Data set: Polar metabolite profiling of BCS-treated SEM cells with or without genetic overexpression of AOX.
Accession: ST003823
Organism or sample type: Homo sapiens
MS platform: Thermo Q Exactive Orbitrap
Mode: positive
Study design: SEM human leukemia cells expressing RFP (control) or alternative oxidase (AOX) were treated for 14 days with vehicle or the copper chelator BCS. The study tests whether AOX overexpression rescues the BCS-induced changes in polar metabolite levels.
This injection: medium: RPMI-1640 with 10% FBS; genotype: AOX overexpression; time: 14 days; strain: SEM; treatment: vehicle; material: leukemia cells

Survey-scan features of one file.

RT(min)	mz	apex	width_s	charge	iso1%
5.11	217.139	1.0e5	13	-	-
5.11	562.054	8.8e4	16	-	-
5.11	174.106	7.4e4	19	-	-
5.11	403.003	6.3e4	47	-	-
5.11	98.077	5.7e4	18	-	-
5.11	584.019	5.7e4	32	-	-
5.11	269.076	5.7e4	28	-	-
5.11	320.044	5.7e4	85	-	-
5.11	230.138	4.4e4	34	-	-
5.11	188.128	4.2e4	7	-	-
5.11	125.096	4.1e4	29	-	-
5.11	247.088	4.0e4	18	-	-
5.11	197.153	3.7e4	25	-	-
5.13	572.081	1.9e5	20	1	25
5.13	131.049	1.3e5	19	-	-
5.13	201.086	1.1e5	40	-	-
5.13	103.054	9.8e4	16	-	-
5.13	814.966	9.2e4	16	-	-
5.13	249.169	5.0e4	10	-	-
5.13	200.128	4.6e4	56	-	-
5.13	648.457	4.4e4	29	-	-
5.13	127.098	4.1e4	12	-	-
5.13	252.188	4.1e4	60	-	-
5.13	337.011	3.9e4	23	-	-
5.13	832.234	3.8e4	20	-	-
5.13	142.049	3.6e4	15	-	-
5.16	140.079	2.3e5	22	-	-
5.16	118.065	1.6e5	22	-	-
5.16	128.107	6.1e4	28	-	-
5.16	870.938	5.9e4	18	1	73
5.16	247.226	5.0e4	12	-	-
5.16	157.086	4.4e4	29	-	-
5.16	144.174	4.3e4	16	-	-
5.18	544.032	2.1e5	56	1	31
5.18	176.121	1.4e5	16	-	-
5.18	150.000	1.2e5	7	-	-
5.18	169.084	1.1e5	19	-	-
5.18	157.060	5.9e4	12	-	-
5.18	610.978	5.9e4	61	-	-
5.18	293.174	4.7e4	45	-	-
5.18	176.174	4.3e4	16	-	-
5.18	167.082	3.5e4	26	-	-
5.21	202.071	1.5e5	20	-	-
5.21	166.095	5.5e4	12	-	-
5.23	245.193	4.1e4	13	-	-
5.23	151.008	3.6e4	25	-	-
5.26	79.021	4.7e4	66	-	-
5.26	384.292	4.2e4	18	-	-
5.26	200.175	4.2e4	7	-	-
5.28	175.148	3.5e4	13	-	-
5.33	149.063	7.8e4	23	-	-
5.33	685.196	4.4e4	6	-	-
5.35	173.092	3.0e5	16	-	-
5.35	165.995	7.7e4	86	-	-
5.35	759.212	5.3e4	19	-	-
5.35	183.137	4.3e4	12	-	-
5.35	250.091	3.7e4	13	-	-
5.38	123.080	1.6e5	16	-	-
5.38	203.102	5.3e4	26	-	-
5.38	232.081	4.3e4	41	-	-
5.38	83.085	3.6e4	13	-	-
5.40	413.966	4.2e5	70	-	-
5.40	414.090	5.9e4	16	-	-
5.40	354.011	5.4e4	29	-	-
5.40	177.148	3.8e4	13	-	-
5.43	235.169	5.8e4	31	-	-
5.43	664.454	5.4e4	10	-	-
5.43	169.122	4.2e4	22	-	-
5.45	414.041	3.9e5	66	-	-
5.45	462.144	5.4e4	25	-	-
5.48	89.996	4.4e5	16	-	-
5.48	417.995	2.4e5	69	-	-
5.48	413.774	1.8e5	37	-	-
5.48	89.995	1.6e5	31	-	-
5.48	350.985	1.2e5	47	-	-
5.48	107.070	4.2e4	12	-	-
5.48	203.062	3.6e4	9	-	-
5.50	581.007	8.1e4	92	-	-
5.50	148.096	5.6e4	26	-	-
5.50	90.218	5.2e4	57	-	-
5.50	152.070	4.6e4	13	-	-
5.50	193.133	4.1e4	12	-	-
5.52	414.027	5.6e5	18	-	-
5.52	810.002	7.1e4	22	-	-
5.52	362.971	6.3e4	29	-	-
5.55	414.226	2.2e5	76	-	-
5.55	414.057	1.4e5	38	-	-
5.55	810.048	7.2e4	19	-	-
5.57	140.107	2.7e5	23	-	-
5.57	414.983	1.4e5	45	-	-
5.57	392.982	7.7e4	29	-	-
5.57	428.019	6.0e4	53	-	-
5.57	171.101	5.6e4	20	-	-
5.57	159.185	5.3e4	26	-	-
5.60	132.108	5.7e4	19	-	-
5.60	294.053	5.0e4	19	-	-
5.60	194.084	4.8e4	10	-	-
5.60	112.021	3.8e4	32	-	-
5.62	415.035	1.7e5	31	-	-
5.62	277.200	5.5e4	172	-	-
5.62	177.054	4.0e4	28	-	-
5.65	89.996	4.5e5	15	-	-
5.65	103.500	2.2e5	32	-	-
5.65	192.086	1.3e5	28	-	-
5.65	182.190	1.2e5	19	-	-
5.65	830.897	8.9e4	45	-	-
5.65	382.014	5.9e4	81	-	-
5.65	103.750	5.6e4	60	-	-
5.65	90.218	4.8e4	25	-	-
5.65	133.108	4.6e4	16	-	-
5.65	207.158	4.6e4	22	-	-
5.65	292.072	4.1e4	15	-	-
5.67	396.977	2.6e5	66	1	22
5.67	90.108	1.3e5	29	-	-
5.67	320.998	8.4e4	95	-	-
5.67	832.233	4.0e4	16	-	-
5.67	109.101	3.8e4	44	-	-
5.69	398.008	7.0e4	57	-	-
5.69	200.037	4.9e4	25	-	-
5.69	421.320	4.8e4	16	-	-
5.69	791.959	3.9e4	13	-	-
5.69	165.091	3.6e4	13	-	-
5.72	382.999	3.0e5	37	-	-
5.72	394.014	1.6e5	9	-	-
5.72	132.096	1.1e5	13	-	-
5.72	198.087	8.0e4	25	-	-
5.72	71.085	4.8e4	72	-	-
5.74	528.073	4.9e5	18	1	26
5.74	309.125	3.3e5	7	-	-
5.74	535.090	3.2e5	15	1	25
5.74	403.003	2.9e5	9	-	-
5.74	398.974	2.3e5	10	-	-
5.74	275.087	2.2e5	12	-	-
5.74	454.053	2.0e5	7	-	-
5.74	438.058	1.4e5	10	-	-
5.74	160.042	1.4e5	7	-	-
5.74	171.076	9.5e4	10	-	-
5.74	173.128	9.1e4	16	-	-
5.74	329.060	8.8e4	6	-	-
5.74	239.066	6.8e4	10	-	-
5.74	338.017	5.2e4	25	-	-
5.74	870.936	5.1e4	25	-	-
5.74	170.081	4.0e4	13	-	-
5.77	431.091	5.5e5	9	1	20
5.77	350.001	3.5e5	92	-	-
5.77	491.981	3.1e5	129	-	-
5.77	146.980	3.1e5	93	-	-
5.77	141.065	1.6e5	9	-	-
5.77	304.050	1.6e5	9	-	-
5.77	697.013	1.1e5	15	-	-
5.77	122.005	1.0e5	19	-	-
5.77	332.998	9.9e4	29	-	-
5.77	155.081	5.8e4	19	-	-
5.77	180.145	5.3e4	13	-	-
5.77	760.210	5.1e4	10	-	-
5.77	76.075	4.3e4	13	-	-
5.77	172.169	4.3e4	13	-	-
5.77	545.035	4.2e4	10	-	-
5.79	352.016	5.0e5	91	-	-
5.79	148.060	4.9e5	38	-	-
5.79	153.042	3.0e5	73	-	-
5.79	348.993	2.7e5	10	-	-
5.79	631.798	2.6e5	9	-	-
5.79	346.977	2.0e5	44	-	-
5.79	150.000	1.6e5	19	-	-
5.79	140.016	1.1e5	73	-	-
5.79	672.826	1.0e5	10	-	-
5.79	252.049	9.7e4	124	-	-
5.79	406.013	8.7e4	13	-	-
5.79	111.080	8.2e4	22	-	-
5.79	745.865	8.1e4	6	-	-
5.79	201.052	6.3e4	16	-	-
5.79	162.112	4.6e4	21	-	-
5.79	214.032	4.6e4	32	-	-
5.79	188.091	4.1e4	12	-	-
5.82	271.038	2.6e5	10	-	-
5.82	353.004	1.9e5	19	1	28
5.82	139.124	9.6e4	12	-	-
5.82	289.136	9.3e4	12	-	-
5.82	192.065	8.8e4	10	-	-
5.82	191.027	6.7e4	16	-	-
5.82	186.076	6.5e4	26	-	-
5.82	648.457	5.6e4	46	-	-
5.82	123.013	5.0e4	18	-	-
5.82	169.019	4.3e4	21	-	-
5.84	215.055	4.1e5	13	-	-
5.84	287.086	1.9e5	16	-	-
5.84	209.091	1.9e5	16	-	-
5.84	163.071	1.1e5	21	-	-
5.84	293.040	9.5e4	19	-	-
5.84	732.997	8.2e4	31	-	-
5.84	90.547	7.2e4	41	-	-
5.84	400.252	5.1e4	7	-	-
5.84	197.044	4.5e4	7	-	-
5.84	169.122	4.2e4	13	-	-
5.84	199.132	3.7e4	12	-	-
5.87	173.055	1.6e5	25	-	-
5.87	313.174	7.2e4	24	-	-
5.87	136.075	6.3e4	29	-	-
5.87	276.195	5.6e4	75	-	-
5.87	151.008	4.8e4	16	-	-
5.87	128.058	3.9e4	9	-	-
5.89	239.138	5.5e5	67	1	16
5.89	283.037	3.3e5	52	-	-
5.89	244.190	3.3e5	75	-	-
5.89	266.088	2.0e5	19	-	-
5.89	788.608	2.0e5	21	-	-
5.89	245.065	1.7e5	21	-	-
5.89	760.575	1.7e5	21	1	47
5.89	243.054	1.1e5	27	-	-
5.89	786.591	8.6e4	24	-	-
5.89	300.200	7.5e4	73	-	-
5.89	193.001	6.0e4	31	-	-
5.89	267.195	5.7e4	19	-	-
5.89	457.302	5.4e4	10	-	-
5.89	270.102	5.3e4	18	-	-
5.89	502.242	4.9e4	25	-	-
5.89	732.547	4.6e4	9	-	-
5.89	227.102	4.5e4	15	-	-
5.89	142.050	4.3e4	21	-	-
5.89	230.138	4.3e4	13	-	-
5.89	126.091	3.8e4	10	-	-
5.92	130.086	2.4e5	18	-	-
5.92	663.449	2.3e5	16	1	33
5.92	206.065	1.8e5	32	-	-
5.92	130.061	1.7e5	25	-	-
5.92	460.202	1.6e5	41	-	-
5.92	680.472	1.3e5	28	1	47
5.92	532.438	1.2e5	50	-	-
5.92	191.127	8.2e4	211	-	-
5.92	377.164	8.0e4	62	-	-
5.92	354.335	6.5e4	46	-	-
5.92	188.055	6.2e4	34	-	-
5.92	147.091	5.5e4	22	-	-
5.92	207.017	5.5e4	46	-	-
5.92	482.403	5.2e4	38	-	-
5.92	103.955	5.2e4	21	-	-
5.92	130.122	5.1e4	21	-	-
5.92	189.039	4.4e4	21	-	-
5.92	202.143	4.4e4	21	-	-
5.94	263.075	4.4e5	21	-	-
5.94	250.987	2.2e5	70	-	-
5.94	106.086	1.3e5	19	-	-
5.94	284.098	1.1e5	21	-	-
5.94	189.050	1.0e5	18	-	-
5.94	203.055	9.3e4	27	-	-
5.94	207.061	9.1e4	18	-	-
5.94	228.231	8.3e4	84	-	-
5.94	181.122	7.8e4	77	-	-
5.94	123.099	7.4e4	22	-	-
5.94	228.122	6.9e4	58	-	-
5.94	129.066	6.5e4	16	-	-
5.94	297.133	5.6e4	61	-	-
5.94	229.042	5.2e4	13	-	-
5.94	177.112	4.8e4	10	-	-
5.94	344.205	4.5e4	10	-	-
5.94	197.153	4.2e4	24	-	-
5.94	227.200	3.7e4	16	-	-
5.94	87.044	3.7e4	57	-	-
5.94	283.189	3.6e4	9	-	-
5.96	231.097	3.7e5	24	1	13
5.96	150.127	1.1e5	31	-	-
5.96	166.071	9.6e4	38	-	-
5.96	212.164	7.1e4	68	-	-
5.96	402.964	6.4e4	12	-	-
5.96	118.050	5.8e4	9	-	-
5.96	184.112	5.8e4	27	-	-
5.96	691.988	5.6e4	12	-	-
5.96	207.159	5.6e4	16	-	-
5.96	438.376	5.4e4	73	-	-
5.96	112.039	5.0e4	18	-	-
5.96	156.138	4.5e4	55	-	-
5.99	404.980	1.9e5	19	-	-
5.99	193.158	9.2e4	40	-	-
5.99	346.147	8.0e4	24	-	-
5.99	312.113	7.3e4	44	-	-
5.99	338.154	7.2e4	13	-	-
5.99	361.122	6.6e4	32	-	-
5.99	193.133	6.4e4	72	-	-
5.99	696.944	5.6e4	16	-	-
5.99	154.049	5.5e4	37	-	-
5.99	300.063	5.4e4	37	-	-
5.99	157.049	4.6e4	22	-	-
5.99	294.226	4.3e4	50	-	-
5.99	227.211	4.0e4	16	-	-
6.01	100.112	5.7e5	24	1	8
6.01	127.072	5.6e5	15	-	-
6.01	630.043	2.4e5	36	1	27
6.01	204.086	1.9e5	55	-	-
6.01	172.116	1.6e5	177	-	-
6.01	138.122	1.5e5	18	-	-
6.01	141.123	1.1e5	22	-	-
6.01	139.111	9.1e4	15	-	-
6.01	227.183	8.8e4	69	-	-
6.01	138.091	7.5e4	43	-	-
6.01	183.101	7.4e4	131	-	-
6.01	142.086	7.0e4	199	-	-
6.01	203.062	5.3e4	35	-	-
6.01	264.079	5.3e4	15	-	-
6.01	252.188	5.1e4	75	-	-
6.01	113.071	5.0e4	34	-	-
6.01	686.193	4.6e4	21	-	-
6.01	270.278	4.5e4	77	-	-
6.01	126.055	4.3e4	13	-	-
6.01	195.076	3.8e4	13	-	-
6.01	448.348	3.5e4	18	-	-
6.04	836.905	2.6e5	33	1	39
6.04	190.049	1.1e5	114	-	-
6.04	459.068	9.3e4	27	-	-
6.04	852.878	8.8e4	27	-	-
6.04	400.241	7.0e4	19	-	-
6.04	219.056	7.0e4	47	-	-
6.04	200.128	6.9e4	78	-	-
6.04	123.040	5.3e4	40	-	-
6.04	336.325	5.3e4	44	-	-
6.04	128.107	4.9e4	38	-	-
6.04	433.037	4.8e4	13	-	-
6.04	115.050	4.3e4	15	-	-
6.06	162.076	3.0e5	21	-	-
6.06	83.060	2.4e5	150	-	-
6.06	516.036	1.7e5	22	-	-
6.06	91.107	1.6e5	18	-	-
6.06	224.076	1.4e5	28	-	-
6.06	391.001	9.6e4	57	-	-
6.06	253.179	8.7e4	55	-	-
6.06	168.089	8.0e4	18	-	-
6.06	684.194	7.3e4	277	-	-
6.06	462.145	7.3e4	57	-	-
6.06	517.419	6.7e4	10	-	-
6.06	116.107	6.7e4	15	-	-
6.06	180.145	6.5e4	15	-	-
6.06	227.138	6.3e4	50	-	-
6.06	151.111	6.3e4	165	-	-
6.06	421.320	5.3e4	10	-	-
6.06	515.411	5.1e4	65	-	-
6.06	394.168	4.7e4	13	-	-
6.06	253.154	4.7e4	44	-	-
6.06	175.148	4.4e4	10	-	-
6.06	354.247	3.7e4	13	-	-
6.09	176.139	5.0e5	19	1	11
6.09	119.083	1.8e5	9	-	-
6.09	210.060	1.1e5	31	-	-
6.09	74.086	9.2e4	16	-	-
6.09	290.268	8.6e4	165	-	-
6.09	214.180	8.4e4	75	-	-
6.09	221.091	8.2e4	54	-	-
6.09	310.110	8.2e4	40	-	-
6.09	245.193	7.2e4	43	-	-
6.09	415.027	6.4e4	13	-	-
6.09	285.205	5.6e4	19	-	-
6.09	221.138	5.5e4	98	-	-
6.09	326.252	5.1e4	21	-	-
6.09	400.252	5.0e4	9	-	-
6.09	71.085	4.8e4	28	-	-
6.09	258.169	4.7e4	15	-	-
6.09	248.169	4.5e4	27	-	-
6.11	130.159	5.4e5	4	-	-
6.11	296.130	2.6e5	191	-	-
6.11	192.050	2.3e5	33	-	-
6.11	134.117	2.3e5	25	-	-
6.11	132.107	2.3e5	18	-	-
6.11	139.126	1.7e5	10	-	-
6.11	172.133	1.6e5	87	-	-
6.11	320.076	1.6e5	25	-	-
6.11	370.231	1.6e5	18	-	-
6.11	90.066	1.2e5	13	-	-
6.11	133.099	1.1e5	18	-	-
6.11	377.248	9.4e4	15	-	-
6.11	185.164	8.5e4	28	-	-
6.11	132.142	8.1e4	18	-	-
6.11	139.162	6.1e4	13	-	-
6.11	247.087	5.6e4	13	-	-
6.11	210.112	5.2e4	21	-	-
6.11	304.149	4.9e4	12	-	-
6.11	328.108	4.8e4	25	-	-
6.11	213.148	4.6e4	22	-	-
6.11	794.539	4.3e4	10	-	-
6.11	174.992	4.0e4	10	-	-
6.14	132.106	1.2e5	15	-	-
6.14	131.081	1.1e5	33	-	-
6.14	140.125	8.9e4	29	-	-
6.14	201.087	7.3e4	34	-	-
6.14	319.080	7.2e4	15	-	-
6.14	358.366	6.9e4	59	-	-
6.14	294.081	6.5e4	19	-	-
6.14	196.126	5.7e4	150	-	-
6.14	165.113	5.6e4	51	-	-
6.14	344.226	5.3e4	57	-	-
6.14	207.123	5.2e4	21	-	-
6.14	177.054	4.9e4	72	-	-
6.14	287.220	4.5e4	24	-	-
6.14	164.066	4.2e4	12	-	-
6.16	247.166	3.0e5	141	-	-
6.16	155.054	1.3e5	15	-	-
6.16	363.170	1.1e5	31	-	-
6.16	261.155	9.4e4	15	-	-
6.16	198.185	6.6e4	53	-	-
6.16	216.086	6.2e4	41	-	-
6.16	330.160	6.0e4	7	-	-
6.16	247.042	5.4e4	22	-	-
